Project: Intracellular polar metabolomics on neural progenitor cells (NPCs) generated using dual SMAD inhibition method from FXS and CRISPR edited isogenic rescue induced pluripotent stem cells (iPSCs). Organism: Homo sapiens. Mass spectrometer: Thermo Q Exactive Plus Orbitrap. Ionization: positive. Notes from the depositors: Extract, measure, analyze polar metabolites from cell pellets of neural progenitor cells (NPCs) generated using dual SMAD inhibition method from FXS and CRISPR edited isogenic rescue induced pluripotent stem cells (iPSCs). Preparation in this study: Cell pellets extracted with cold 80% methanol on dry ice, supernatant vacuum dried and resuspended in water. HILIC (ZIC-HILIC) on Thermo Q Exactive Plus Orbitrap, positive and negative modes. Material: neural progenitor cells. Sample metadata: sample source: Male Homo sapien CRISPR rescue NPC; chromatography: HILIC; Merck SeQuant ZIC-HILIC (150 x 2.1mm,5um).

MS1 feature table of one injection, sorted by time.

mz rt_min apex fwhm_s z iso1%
74.098 7.07 1.5e5 9 - -
87.041 7.09 4.4e5 7 - -
294.202 7.09 1.7e5 37 - -
372.083 7.09 1.5e5 9 - -
350.101 7.12 5.9e5 10 - -
102.092 7.12 4.7e5 30 - -
89.108 7.12 2.8e5 31 - -
280.186 7.12 2.0e5 14 - -
125.038 7.12 1.1e5 31 - -
249.144 7.12 9.0e4 26 - -
163.109 7.14 3.0e5 14 - -
132.149 7.14 1.7e5 51 - -
371.112 7.14 1.6e5 6 - -
99.056 7.14 1.6e5 101 - -
339.373 7.14 1.6e5 14 - -
103.039 7.14 1.5e5 16 - -
142.134 7.14 1.4e5 80 - -
136.021 7.14 1.3e5 54 - -
263.196 7.17 4.9e5 20 - -
167.118 7.17 1.7e5 21 - -
344.227 7.17 1.0e5 24 - -
146.175 7.19 4.0e5 10 - -
166.097 7.19 3.4e5 17 - -
146.093 7.19 3.4e5 16 - -
146.095 7.19 3.0e5 10 - -
87.048 7.19 2.3e5 6 - -
140.126 7.19 1.0e5 21 - -
124.042 7.19 7.8e4 9 - -
327.204 7.21 5.3e5 11 - -
139.018 7.21 4.8e5 92 - -
203.052 7.21 3.0e5 10 - -
150.128 7.21 1.9e5 14 - -
329.201 7.21 1.7e5 13 - -
94.065 7.21 1.0e5 30 - -
220.133 7.21 9.3e4 19 - -
85.029 7.21 8.8e4 10 - -
73.077 7.24 1.8e5 23 - -
158.096 7.24 1.8e5 129 - -
212.212 7.24 1.4e5 57 - -
168.113 7.24 1.2e5 27 - -
193.155 7.24 1.2e5 19 - -
131.162 7.24 1.0e5 24 - -
105.074 7.24 9.3e4 27 - -
183.149 7.24 8.0e4 14 - -
119.060 7.24 7.7e4 10 - -
186.196 7.26 8.4e4 26 - -
142.105 7.26 8.3e4 23 - -
156.149 7.26 8.3e4 13 - -
126.091 7.26 7.9e4 37 - -
300.202 7.26 7.7e4 20 - -
402.144 7.28 2.6e5 16 - -
244.129 7.28 2.6e5 14 - -
284.196 7.31 2.2e5 11 - -
230.140 7.31 1.6e5 24 - -
279.093 7.31 1.5e5 103 - -
276.066 7.31 1.4e5 14 - -
188.035 7.31 1.3e5 9 - -
214.126 7.31 1.1e5 16 - -
343.200 7.31 9.4e4 17 - -
120.091 7.31 9.1e4 21 - -
182.033 7.31 9.1e4 17 - -
237.196 7.31 8.7e4 21 - -
200.139 7.31 7.7e4 11 - -
108.045 7.31 7.7e4 11 - -
190.097 7.31 7.7e4 13 - -
248.233 7.31 7.3e4 9 - -
215.139 7.31 6.6e4 20 - -
149.107 7.31 6.2e4 11 - -
176.118 7.33 2.6e5 26 - -
101.017 7.33 2.4e5 17 - -
180.102 7.33 1.5e5 23 - -
118.091 7.33 1.3e5 19 - -
165.113 7.33 1.3e5 24 - -
150.102 7.33 9.5e4 19 - -
144.138 7.33 9.2e4 34 - -
180.113 7.33 7.5e4 26 - -
152.082 7.33 7.4e4 13 - -
187.144 7.33 7.1e4 19 - -
365.206 7.33 7.0e4 30 - -
292.035 7.33 5.4e4 7 - -
194.085 7.36 4.2e5 17 - -
197.128 7.36 2.7e5 19 - -
428.275 7.36 1.6e5 21 - -
118.082 7.36 1.5e5 17 - -
118.090 7.36 1.3e5 16 - -
340.099 7.36 1.3e5 13 - -
303.137 7.36 1.2e5 19 - -
240.180 7.36 1.1e5 24 - -
112.039 7.36 1.0e5 11 - -
130.105 7.36 9.5e4 14 - -
158.117 7.36 8.3e4 13 - -
189.160 7.36 6.8e4 6 - -
228.134 7.36 6.8e4 20 - -
142.123 7.36 5.6e4 26 - -
224.122 7.36 5.2e4 9 - -
474.292 7.38 2.6e5 10 - -
144.102 7.38 2.1e5 27 - -
137.059 7.38 2.0e5 154 - -
279.118 7.38 1.9e5 9 - -
316.190 7.38 1.4e5 19 - -
222.112 7.38 1.2e5 21 - -
300.165 7.38 1.0e5 9 - -
184.108 7.38 9.4e4 14 - -
119.084 7.38 8.4e4 24 - -
161.096 7.38 8.4e4 13 - -
183.160 7.38 7.5e4 11 - -
269.039 7.40 3.7e5 9 - -
295.041 7.40 3.1e5 11 - -
380.112 7.40 2.7e5 10 - -
203.102 7.40 2.3e5 14 - -
186.076 7.40 1.6e5 36 - -
425.169 7.40 1.6e5 7 - -
215.094 7.40 1.5e5 30 - -
291.021 7.40 1.4e5 7 - -
140.082 7.40 1.3e5 27 - -
228.098 7.40 1.3e5 16 - -
333.168 7.40 1.2e5 13 - -
212.079 7.40 1.1e5 10 - -
101.071 7.40 1.1e5 26 - -
199.082 7.40 1.1e5 7 - -
224.112 7.40 9.3e4 10 - -
247.129 7.40 9.1e4 21 - -
278.247 7.40 6.5e4 11 - -
204.086 7.43 4.4e5 17 - -
429.207 7.43 3.5e5 9 - -
192.086 7.43 2.0e5 23 - -
289.048 7.43 1.5e5 11 - -
259.092 7.43 1.4e5 10 - -
406.131 7.43 1.3e5 11 - -
189.087 7.43 1.1e5 31 - -
292.115 7.43 1.1e5 6 - -
140.070 7.43 9.1e4 30 - -
325.035 7.43 8.6e4 10 - -
348.070 7.43 7.9e4 11 - -
192.138 7.43 7.5e4 27 - -
180.086 7.45 3.2e5 11 - -
214.099 7.45 3.1e5 33 - -
98.984 7.45 3.0e5 13 - -
212.106 7.45 2.7e5 30 - -
149.128 7.45 2.6e5 14 - -
173.021 7.45 2.4e5 10 - -
222.097 7.45 1.6e5 11 - -
227.102 7.45 1.5e5 23 - -
309.041 7.45 1.1e5 9 - -
117.066 7.45 1.1e5 20 - -
222.123 7.45 9.6e4 14 - -
140.011 7.45 9.1e4 9 - -
208.108 7.45 6.4e4 26 - -
284.163 7.45 6.1e4 6 - -
270.148 7.45 6.0e4 10 - -
138.055 7.47 2.7e5 11 - -
212.087 7.47 2.7e5 17 - -
254.069 7.47 2.3e5 11 - -
384.149 7.47 2.1e5 13 - -
213.094 7.47 2.1e5 33 - -
287.060 7.47 1.7e5 13 - -
366.139 7.47 1.5e5 13 - -
118.082 7.47 1.1e5 30 - -
223.074 7.47 9.2e4 20 - -
260.124 7.47 9.0e4 19 - -
198.112 7.47 7.2e4 10 - -
165.054 7.47 6.9e4 26 - -
158.154 7.50 3.0e5 34 - -
165.076 7.50 2.5e5 16 - -
80.948 7.50 1.3e5 33 - -
188.092 7.50 9.4e4 36 - -
172.060 7.50 8.9e4 26 - -
355.233 7.50 8.5e4 9 - -
210.112 7.50 6.6e4 37 - -
196.133 7.50 6.3e4 14 - -
163.112 7.50 4.8e4 10 - -
183.086 7.52 3.4e5 16 - -
262.128 7.52 3.0e5 11 - -
230.186 7.52 2.9e5 10 - -
129.055 7.52 2.5e5 16 - -
236.150 7.52 2.3e5 11 - -
304.086 7.52 1.9e5 11 - -
379.127 7.52 1.0e5 11 - -
447.172 7.52 1.0e5 9 - -
297.111 7.52 9.5e4 9 - -
330.129 7.52 8.2e4 9 - -
279.101 7.52 8.2e4 16 - -
99.044 7.52 6.1e4 14 - -
304.096 7.52 5.7e4 7 - -
168.149 7.52 5.3e4 10 - -
130.106 7.52 4.6e4 9 - -
282.118 7.55 2.5e5 14 - -
182.048 7.55 2.2e5 11 - -
264.108 7.55 1.9e5 13 - -
118.083 7.55 8.1e4 19 - -
160.076 7.55 8.0e4 17 - -
332.075 7.55 7.1e4 9 - -
91.055 7.57 3.6e5 29 - -
322.106 7.57 3.6e5 13 - -
119.049 7.57 1.8e5 20 - -
180.129 7.57 5.3e4 11 - -
147.065 7.59 1.5e5 14 - -
263.069 7.62 1.2e5 11 - -
174.087 7.62 1.2e5 20 - -
360.140 7.62 7.9e4 23 - -
165.066 7.62 5.3e4 11 - -
103.123 7.62 5.2e4 9 - -
156.065 7.64 2.1e5 16 - -
550.062 7.64 1.2e5 13 - -
402.161 7.64 8.6e4 14 - -
202.071 7.64 8.5e4 16 - -
212.109 7.64 8.1e4 23 - -
303.064 7.64 7.2e4 13 - -
223.081 7.64 5.6e4 13 - -
503.050 7.67 4.5e5 16 - -
450.047 7.67 3.5e5 14 - -
362.101 7.67 2.8e5 17 - -
553.058 7.67 1.5e5 11 - -
603.065 7.67 1.2e5 13 - -
556.053 7.67 7.1e4 7 - -
112.039 7.67 4.7e4 11 - -
389.056 7.69 2.4e5 14 - -
346.124 7.69 2.1e5 10 - -
201.160 7.69 1.9e5 11 - -
605.062 7.69 1.6e5 13 1 36
721.054 7.69 1.2e5 14 - -
347.094 7.69 1.1e5 9 - -
609.056 7.69 9.1e4 11 - -
447.050 7.69 7.9e4 10 - -
401.158 7.71 6.0e5 14 - -
342.044 7.71 5.7e5 16 - -
393.050 7.71 5.6e5 14 - -
283.049 7.71 5.5e5 13 - -
391.053 7.71 5.2e5 17 - -
442.059 7.71 4.9e5 14 - -
495.062 7.71 3.3e5 14 - -
181.037 7.71 3.0e5 13 - -
395.047 7.71 2.7e5 14 - -
142.050 7.71 2.4e5 20 - -
707.075 7.71 1.8e5 14 - -
152.057 7.71 1.7e5 49 - -
344.041 7.71 1.4e5 14 - -
505.047 7.71 1.4e5 14 - -
397.044 7.71 1.1e5 16 - -
232.043 7.71 9.4e4 16 - -
79.229 7.71 8.4e4 9 - -
230.046 7.71 7.5e4 20 - -
79.007 7.71 6.9e4 10 - -
341.044 7.71 6.2e4 9 - -
381.079 7.71 5.5e4 10 - -
287.044 7.74 5.5e5 16 - -
137.046 7.74 5.0e5 39 - -
114.055 7.74 5.0e5 26 - -
160.060 7.74 2.4e5 13 - -
552.059 7.74 2.3e5 13 - -
289.041 7.74 2.2e5 14 - -
554.057 7.74 2.0e5 11 1 41
607.059 7.74 1.8e5 13 - -
154.050 7.74 1.4e5 21 - -
660.063 7.74 1.3e5 16 - -
452.044 7.74 1.1e5 14 - -
551.061 7.74 1.1e5 9 - -
197.092 7.74 1.1e5 19 - -
182.085 7.74 9.8e4 34 - -
256.081 7.74 7.5e4 10 - -
662.060 7.74 7.5e4 14 - -
79.451 7.74 6.8e4 10 - -
656.069 7.74 6.0e4 13 - -
347.953 7.74 5.8e4 10 - -
97.029 7.76 2.5e5 10 - -
302.071 7.76 2.2e5 7 - -
220.118 7.76 1.6e5 21 - -
159.076 7.76 1.2e5 46 - -
127.039 7.76 1.2e5 16 - -
148.043 7.76 1.0e5 10 - -
233.058 7.76 1.0e5 9 - -
140.034 7.76 8.8e4 17 - -
145.062 7.76 8.0e4 11 - -
76.040 7.76 7.0e4 19 - -
275.135 7.76 6.4e4 16 - -
144.065 7.78 5.8e5 31 - -
156.984 7.78 4.1e5 33 - -
191.102 7.78 2.7e5 10 - -
198.010 7.78 2.5e5 31 - -
139.050 7.78 2.1e5 40 - -
198.097 7.78 2.1e5 4 - -
85.029 7.78 1.9e5 11 - -
330.139 7.78 1.6e5 7 - -
251.069 7.78 1.6e5 11 - -
158.981 7.78 1.3e5 29 - -
215.102 7.78 1.1e5 16 - -
174.076 7.78 9.1e4 20 - -
157.061 7.78 8.5e4 31 - -
239.139 7.81 5.8e5 39 1 14
148.097 7.81 4.1e5 20 - -
203.052 7.81 3.3e5 11 - -
164.029 7.81 3.2e5 9 - -
234.097 7.81 2.2e5 9 - -
180.138 7.81 1.8e5 13 - -
231.097 7.81 1.7e5 48 - -
193.133 7.81 1.5e5 41 - -
183.076 7.81 1.4e5 20 - -
209.092 7.81 1.3e5 41 - -
318.129 7.81 1.2e5 10 - -
228.232 7.81 1.2e5 11 - -
127.050 7.81 1.1e5 36 - -
216.086 7.81 1.0e5 10 - -
313.175 7.81 8.5e4 9 - -
169.061 7.81 7.3e4 13 - -
260.171 7.83 6.3e5 9 - -
231.134 7.83 6.3e5 13 - -
328.113 7.83 4.7e5 9 - -
349.117 7.83 4.0e5 9 - -
401.214 7.83 2.9e5 10 - -
332.095 7.83 2.9e5 9 - -
375.198 7.83 2.8e5 10 - -
219.134 7.83 2.7e5 7 - -
190.107 7.83 2.6e5 30 - -
592.299 7.83 2.5e5 7 2 74
269.100 7.83 2.3e5 34 - -
156.082 7.83 2.2e5 6 - -
228.086 7.83 1.9e5 7 - -
270.109 7.83 1.6e5 31 - -
164.092 7.83 1.4e5 46 - -
245.059 7.83 1.4e5 9 - -
191.081 7.83 1.3e5 26 - -
175.086 7.83 1.1e5 13 - -
161.092 7.83 8.7e4 10 - -
290.134 7.83 8.6e4 11 - -
173.128 7.83 8.6e4 31 - -
183.149 7.83 7.4e4 13 - -
164.128 7.83 7.2e4 21 - -
217.061 7.86 5.0e5 7 - -
191.186 7.86 3.1e5 50 - -
378.176 7.86 2.1e5 6 - -
406.131 7.86 2.0e5 23 - -
263.073 7.86 1.9e5 16 - -
159.149 7.86 1.8e5 48 - -
316.190 7.86 1.7e5 13 - -
108.045 7.86 1.3e5 9 - -
121.063 7.86 1.3e5 13 - -
235.080 7.86 1.1e5 6 - -
81.034 7.86 9.1e4 24 - -
328.150 7.86 6.6e4 6 - -
666.131 7.88 5.6e5 13 1 27
93.045 7.88 5.1e5 16 - -
157.074 7.88 5.0e5 14 - -
101.108 7.88 2.4e5 67 - -
139.106 7.88 2.3e5 52 - -
116.107 7.88 2.0e5 121 - -
151.061 7.88 1.4e5 33 - -
161.128 7.88 1.2e5 17 - -
169.133 7.88 7.9e4 9 - -
166.097 7.90 5.9e5 28 - -
336.087 7.90 4.6e5 13 - -
359.155 7.90 4.4e5 11 - -
143.081 7.90 3.7e5 47 - -
291.118 7.90 2.9e5 16 - -
184.097 7.90 2.8e5 17 - -
169.097 7.90 2.3e5 55 - -
166.134 7.90 2.0e5 45 - -
210.124 7.90 1.7e5 14 - -
249.144 7.90 1.5e5 38 - -
180.113 7.90 1.5e5 13 - -
153.121 7.90 1.4e5 7 - -
381.137 7.90 1.2e5 14 - -
198.076 7.90 1.2e5 23 - -
200.092 7.90 1.1e5 19 - -
182.165 7.90 9.6e4 21 - -
120.091 7.90 7.6e4 10 - -
82.066 7.90 6.5e4 10 - -
220.108 7.93 6.1e5 18 1 15
132.090 7.93 6.0e5 13 - -
89.079 7.93 4.7e5 30 - -
166.086 7.93 2.7e5 18 - -
202.107 7.93 2.4e5 13 - -
368.155 7.93 2.2e5 24 - -
136.087 7.93 2.1e5 20 - -
82.053 7.93 2.0e5 17 - -
185.092 7.93 1.9e5 57 - -
138.066 7.93 1.6e5 23 - -
134.117 7.93 1.1e5 14 - -
188.139 7.93 8.1e4 10 - -
115.050 7.95 3.3e5 13 - -
87.056 7.95 2.5e5 9 - -
72.056 7.95 2.5e5 13 - -
148.087 7.95 2.1e5 14 - -
182.092 7.95 1.7e5 18 - -
168.065 7.95 1.4e5 78 - -
214.126 7.95 1.3e5 26 - -
273.108 7.95 1.3e5 14 - -
185.128 7.95 1.0e5 13 - -
112.112 7.95 1.0e5 11 - -
186.196 7.95 8.9e4 7 - -
164.067 7.97 2.6e5 26 - -
210.054 7.97 2.3e5 13 - -
150.103 7.97 1.1e5 14 - -
263.146 8.00 4.3e5 10 - -
343.164 8.00 3.9e5 20 - -
87.079 8.00 2.5e5 10 - -
249.155 8.00 2.5e5 10 - -
125.038 8.00 1.6e5 18 - -
129.139 8.00 1.6e5 26 - -
259.106 8.00 1.3e5 17 - -
227.125 8.02 5.2e5 9 - -
